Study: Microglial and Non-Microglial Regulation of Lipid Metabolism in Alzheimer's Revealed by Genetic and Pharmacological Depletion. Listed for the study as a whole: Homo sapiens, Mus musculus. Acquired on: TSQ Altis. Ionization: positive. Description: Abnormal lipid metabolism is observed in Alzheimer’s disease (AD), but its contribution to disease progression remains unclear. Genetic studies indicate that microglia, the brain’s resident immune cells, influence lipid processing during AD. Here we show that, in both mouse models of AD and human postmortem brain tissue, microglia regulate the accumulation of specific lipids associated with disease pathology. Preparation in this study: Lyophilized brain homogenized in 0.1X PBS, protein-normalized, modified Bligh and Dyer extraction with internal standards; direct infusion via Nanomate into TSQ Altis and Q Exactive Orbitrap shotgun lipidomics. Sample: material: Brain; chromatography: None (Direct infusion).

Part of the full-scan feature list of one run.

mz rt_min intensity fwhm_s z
626.4 5.04 3.9e5 256 -
885.8 5.04 3.7e5 261 -
696.9 5.04 3.3e5 245 -
703.9 5.04 3.1e5 6 -
971.9 5.04 3.1e5 250 -
702.9 5.04 2.9e5 245 -
932.3 5.06 4.2e5 274 -
983.1 5.06 4.0e5 245 -
966.1 5.06 3.9e5 247 -
691.0 5.06 3.9e5 248 -
636.1 5.06 3.4e5 248 -
987.4 5.07 4.2e5 249 -
760.2 5.07 4.2e5 6 -
949.6 5.07 4.1e5 31 -
954.8 5.07 4.0e5 251 -
891.0 5.07 4.0e5 256 -
974.6 5.07 3.7e5 253 -
884.8 5.07 3.7e5 249 -
963.1 5.07 3.6e5 252 -
985.9 5.08 4.1e5 254 -
967.5 5.08 3.9e5 261 -
666.7 5.08 3.8e5 251 -
875.8 5.08 3.7e5 10 -
616.0 5.08 3.7e5 22 -
992.5 5.08 3.6e5 246 -
958.7 5.10 4.0e5 254 -
930.9 5.10 3.9e5 254 -
717.9 5.10 3.8e5 7 -
663.6 5.10 3.7e5 15 -
914.0 5.10 3.5e5 248 -
604.9 5.11 4.1e5 254 -
708.0 5.11 4.1e5 6 -
883.0 5.11 4.0e5 7 -
617.6 5.11 4.0e5 10 -
824.9 5.11 3.6e5 6 -
978.3 5.12 4.2e5 253 1
940.9 5.12 4.2e5 6 -
857.1 5.12 4.0e5 6 -
733.7 5.12 4.0e5 249 -
896.8 5.12 3.6e5 7 -
704.8 5.14 4.2e5 15 -
927.4 5.14 4.0e5 250 -
993.8 5.14 3.6e5 31 -
656.7 5.15 4.2e5 7 -
965.4 5.15 4.1e5 261 -
928.3 5.15 4.1e5 5 -
706.1 5.15 4.0e5 14 -
667.3 5.15 4.0e5 265 -
633.9 5.15 3.8e5 251 -
920.1 5.15 3.6e5 256 -
944.6 5.16 4.3e5 251 -
997.1 5.16 4.3e5 12 -
728.8 5.16 4.1e5 262 -
995.4 5.16 3.8e5 284 -
703.0 5.18 3.8e5 12 -
897.2 5.18 3.8e5 9 -
889.1 5.18 3.8e5 18 -
952.1 5.18 3.7e5 262 -
646.0 5.18 3.6e5 28 -
981.8 5.18 3.5e5 18 -
678.0 5.18 3.4e5 10 -
707.6 5.19 4.3e5 12 -
652.0 5.19 4.1e5 12 -
963.5 5.19 4.1e5 16 -
973.4 5.19 4.0e5 255 -
815.9 5.19 3.8e5 8 -
623.5 5.19 3.7e5 275 -
728.0 5.19 3.6e5 9 -
658.2 5.19 3.5e5 9 -
867.9 5.20 4.0e5 7 -
933.3 5.20 3.8e5 11 -
626.1 5.20 3.6e5 47 -
690.5 5.22 4.1e5 22 -
927.5 5.22 4.1e5 19 -
879.0 5.22 4.1e5 14 -
713.3 5.22 4.1e5 261 -
872.0 5.22 4.0e5 8 -
955.0 5.22 3.9e5 8 -
665.1 5.23 3.7e5 14 -
864.9 5.23 3.4e5 12 -
667.6 5.24 4.0e5 269 -
915.0 5.24 4.0e5 22 -
885.1 5.24 4.0e5 9 -
918.7 5.24 3.7e5 9 -
645.6 5.24 2.8e5 6 -
619.6 5.26 4.2e5 15 -
960.1 5.26 4.1e5 31 -
634.2 5.26 4.0e5 9 -
618.0 5.26 3.5e5 11 -
996.4 5.27 4.3e5 19 -
983.3 5.27 4.2e5 9 -
972.2 5.27 3.9e5 14 -
994.5 5.27 3.4e5 7 -
969.2 5.28 4.1e5 10 -
989.8 5.28 3.8e5 18 -
656.4 5.28 3.5e5 7 -
943.7 5.30 4.2e5 268 -
657.8 5.30 4.2e5 9 -
967.3 5.30 4.0e5 22 -
998.9 5.30 3.8e5 7 -
